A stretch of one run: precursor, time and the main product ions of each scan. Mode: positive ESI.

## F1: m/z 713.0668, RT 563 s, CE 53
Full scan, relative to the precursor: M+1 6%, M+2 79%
(69.0523, 8)
(71.0372, 21)
(73.0341, 7)
(86.0968, 12)
(110.8555, 8)
(177.0436, 28)
(179.0410, 32)
(181.0376, 12)
(232.0445, 11)
(283.0498, 37)
(285.0469, 98)
(287.0450, 46)
(336.0527, 27)
(338.0500, 100)
(340.0481, 99)
(342.0443, 20)
(391.0540, 32)
(393.0507, 26)
(446.0540, 17)

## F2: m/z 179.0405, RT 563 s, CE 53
(90.9329, 26)
(91.9991, 73)
(92.0057, 100)
(117.0440, 27)
(121.0650, 32)

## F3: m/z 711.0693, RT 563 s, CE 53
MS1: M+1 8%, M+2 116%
(71.0372, 32)
(88.0638, 10)
(92.0019, 51)
(142.0199, 8)
(173.8793, 8)
(177.0432, 37)
(179.0406, 25)
(195.1385, 11)
(283.0493, 62)
(285.0466, 77)
(287.0424, 18)
(336.0533, 57)
(338.0499, 100)
(340.0456, 39)
(391.0533, 27)
(393.0508, 13)
(444.0579, 17)
(446.0557, 14)
(524.1330, 9)
(560.9222, 10)
(615.4031, 8)
(651.9726, 9)

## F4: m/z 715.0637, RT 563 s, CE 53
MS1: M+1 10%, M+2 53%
(53.0061, 7)
(71.0371, 20)
(92.0016, 15)
(134.9929, 8)
(177.0434, 18)
(179.0410, 35)
(181.0372, 14)
(241.7400, 9)
(285.0462, 62)
(287.0440, 56)
(289.0407, 11)
(310.7327, 9)
(338.0508, 48)
(339.7914, 10)
(340.0473, 100)
(342.0447, 33)
(363.3819, 11)
(391.0530, 13)
(393.0514, 23)
(395.0469, 24)
(446.0506, 17)

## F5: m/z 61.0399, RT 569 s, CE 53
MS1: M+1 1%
(51.9694, 3)
(52.2663, 2)
(56.8947, 3)
(61.0400, 100)

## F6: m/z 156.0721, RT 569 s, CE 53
(58.0653, 20)
(60.0569, 100)
(63.0177, 86)
(74.9070, 9)
(77.0275, 7)
(91.0398, 10)
(92.0045, 22)
(107.0658, 22)
(109.0633, 61)
(115.0950, 7)
(138.0489, 31)

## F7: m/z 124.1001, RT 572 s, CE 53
(59.0680, 33)
(61.0648, 6)
(77.0914, 100)
(124.1000, 3)

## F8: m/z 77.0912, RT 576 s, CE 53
(57.0523, 3)
(59.0680, 100)
(60.0569, 8)
(61.0647, 32)
(77.0913, 50)

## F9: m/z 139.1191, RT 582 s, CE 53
(74.0867, 10)
(91.9999, 4)
(92.0046, 5)
(92.1104, 100)
(93.0451, 4)
(104.0949, 3)
(121.0398, 20)
(139.1205, 4)

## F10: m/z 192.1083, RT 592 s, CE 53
(57.0524, 4)
(70.0555, 11)
(83.0588, 2)
(98.0779, 100)
(101.0694, 44)
(111.0649, 6)
(114.0727, 13)
(127.0761, 31)
(130.0677, 40)
(145.0998, 78)
(151.0617, 9)
(156.0744, 12)
(174.0850, 37)
(192.1083, 6)

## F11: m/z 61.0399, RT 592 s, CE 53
(51.1180, 3)
(54.2194, 3)
(61.0400, 100)

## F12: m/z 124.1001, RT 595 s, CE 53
(59.0680, 34)
(61.0647, 5)
(77.0914, 100)
(81.0528, 3)
(91.9999, 2)
(92.0057, 3)
(96.0524, 6)
(124.1003, 3)

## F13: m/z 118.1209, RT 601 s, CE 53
(58.0655, 100)
(59.0733, 45)

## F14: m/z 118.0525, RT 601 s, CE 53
(58.0655, 100)
(59.0733, 43)

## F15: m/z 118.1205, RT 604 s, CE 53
(58.0655, 100)
(59.0733, 47)

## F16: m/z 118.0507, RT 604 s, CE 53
(58.0655, 100)
(59.0733, 46)

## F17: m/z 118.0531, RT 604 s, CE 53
(58.0655, 100)
(59.0733, 43)

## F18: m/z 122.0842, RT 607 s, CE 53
(75.0757, 100)
(122.0845, 18)

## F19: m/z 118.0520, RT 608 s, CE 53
(58.0655, 100)
(59.0733, 43)
(72.0810, 3)

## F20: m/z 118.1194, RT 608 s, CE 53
(58.0655, 100)
(59.0733, 43)
(72.0809, 3)

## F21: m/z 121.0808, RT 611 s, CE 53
(74.0723, 100)
(75.0757, 19)
(121.0810, 21)

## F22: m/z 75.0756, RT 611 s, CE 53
(52.9215, 1)
(73.0601, 2)
(75.0757, 100)

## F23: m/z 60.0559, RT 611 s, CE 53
(60.0560, 100)
(60.0811, 21)

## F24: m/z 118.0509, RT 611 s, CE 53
(55.0546, 4)
(58.0655, 100)
(59.0733, 44)
(72.0809, 19)

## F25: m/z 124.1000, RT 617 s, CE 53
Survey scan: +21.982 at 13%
(59.0680, 33)
(61.0648, 5)
(75.0758, 4)
(77.0914, 100)

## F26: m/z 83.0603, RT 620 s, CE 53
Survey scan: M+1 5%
(62.0447, 100)

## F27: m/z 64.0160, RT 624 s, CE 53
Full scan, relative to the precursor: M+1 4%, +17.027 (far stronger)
(52.9235, 30)
(59.1087, 32)
(64.0184, 100)

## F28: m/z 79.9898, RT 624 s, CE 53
(53.0026, 89)
(53.0220, 90)
(54.9771, 76)
(56.4760, 96)
(68.6918, 100)

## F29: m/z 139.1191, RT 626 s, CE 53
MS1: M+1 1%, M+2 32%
(61.0647, 2)
(74.0867, 13)
(81.0335, 3)
(92.1104, 100)
(139.1202, 2)

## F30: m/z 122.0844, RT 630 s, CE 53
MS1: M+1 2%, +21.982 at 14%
(75.0758, 100)
(105.0700, 5)
(122.0846, 16)

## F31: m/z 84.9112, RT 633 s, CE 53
(84.9114, 100)

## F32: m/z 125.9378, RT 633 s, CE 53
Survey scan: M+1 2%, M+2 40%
(84.9114, 100)

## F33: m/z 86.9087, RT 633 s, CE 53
(86.9088, 100)

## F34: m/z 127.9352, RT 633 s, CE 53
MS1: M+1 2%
(85.0842, 4)
(86.9088, 100)

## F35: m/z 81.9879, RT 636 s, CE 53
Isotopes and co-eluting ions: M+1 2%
(52.0801, 31)
(53.9978, 34)
(54.0342, 36)
(55.0375, 100)
(67.0417, 55)

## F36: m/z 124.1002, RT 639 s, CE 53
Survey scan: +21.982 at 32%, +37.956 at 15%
(59.0680, 34)
(61.0647, 6)
(77.0914, 100)

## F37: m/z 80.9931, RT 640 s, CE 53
(53.0391, 8)
(53.9979, 41)
(54.0343, 100)

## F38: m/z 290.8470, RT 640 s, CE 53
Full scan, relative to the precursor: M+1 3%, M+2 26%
(122.9247, 100)
(206.8860, 29)

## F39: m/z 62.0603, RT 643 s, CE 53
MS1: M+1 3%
(62.0604, 100)

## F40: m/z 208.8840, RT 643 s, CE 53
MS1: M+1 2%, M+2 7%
(70.0651, 4)
(84.0445, 3)
(92.0035, 5)
(120.0810, 5)
(121.0846, 2)
(122.0875, 4)
(122.9246, 49)
(124.9227, 100)
(163.0932, 3)

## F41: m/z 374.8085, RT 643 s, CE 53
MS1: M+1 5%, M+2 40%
(122.9246, 80)
(206.8656, 3)
(206.8862, 100)
(206.9063, 3)
(290.8474, 34)

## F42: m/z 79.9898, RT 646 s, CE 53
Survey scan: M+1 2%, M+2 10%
(56.3743, 100)
(57.1467, 97)
(74.2853, 98)

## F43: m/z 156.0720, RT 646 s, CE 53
(58.0655, 5)
(60.0569, 100)
(63.0176, 90)
(70.0650, 3)
(77.0275, 7)
(78.0673, 3)
(91.0397, 7)
(107.0655, 16)
(109.0634, 56)
(138.0487, 35)
(156.0720, 5)

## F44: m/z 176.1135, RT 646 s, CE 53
(57.0524, 2)
(61.0107, 2)
(72.0809, 4)
(73.0843, 5)
(85.0744, 5)
(92.0027, 3)
(92.0450, 2)
(98.0777, 7)
(100.0938, 3)
(101.0693, 12)
(111.0813, 44)
(119.0733, 2)
(129.1048, 100)
(140.0796, 4)
(176.1137, 4)

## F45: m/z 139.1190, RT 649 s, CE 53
(74.0867, 13)
(81.0336, 3)
(92.1104, 100)
(139.1195, 3)

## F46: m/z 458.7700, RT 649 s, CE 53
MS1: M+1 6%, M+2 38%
(92.0025, 6)
(122.9246, 91)
(192.9109, 3)
(206.8863, 56)
(262.0315, 4)
(290.8472, 100)
(386.3437, 4)

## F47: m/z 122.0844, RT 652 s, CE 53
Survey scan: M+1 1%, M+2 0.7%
(75.0757, 100)
(105.0700, 9)
(122.0845, 19)

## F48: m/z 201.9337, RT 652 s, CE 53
(54.9070, 12)
(62.9681, 11)
(82.0728, 12)
(92.0032, 18)
(201.9339, 100)

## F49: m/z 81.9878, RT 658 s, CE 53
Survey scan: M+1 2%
(55.0376, 100)
(59.4307, 35)
(62.3363, 33)
(66.9446, 37)
(69.6816, 39)

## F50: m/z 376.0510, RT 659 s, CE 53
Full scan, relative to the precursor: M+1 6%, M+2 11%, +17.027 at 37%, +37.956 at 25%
(72.0810, 2)
(108.0115, 13)
(126.0222, 100)
(251.0368, 36)

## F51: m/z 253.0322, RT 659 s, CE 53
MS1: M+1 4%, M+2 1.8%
(108.0116, 14)
(110.0073, 11)
(126.0221, 100)
(128.0179, 90)
(128.0265, 13)

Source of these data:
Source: Mus musculus
Mass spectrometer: Thermo Q Exactive Orbitrap
Sample: material: duodenum intestinal content; chromatography: HILIC; Merck SeQuant ZIC-HILIC (150 x 2.1 mm, 5 µm)
Study: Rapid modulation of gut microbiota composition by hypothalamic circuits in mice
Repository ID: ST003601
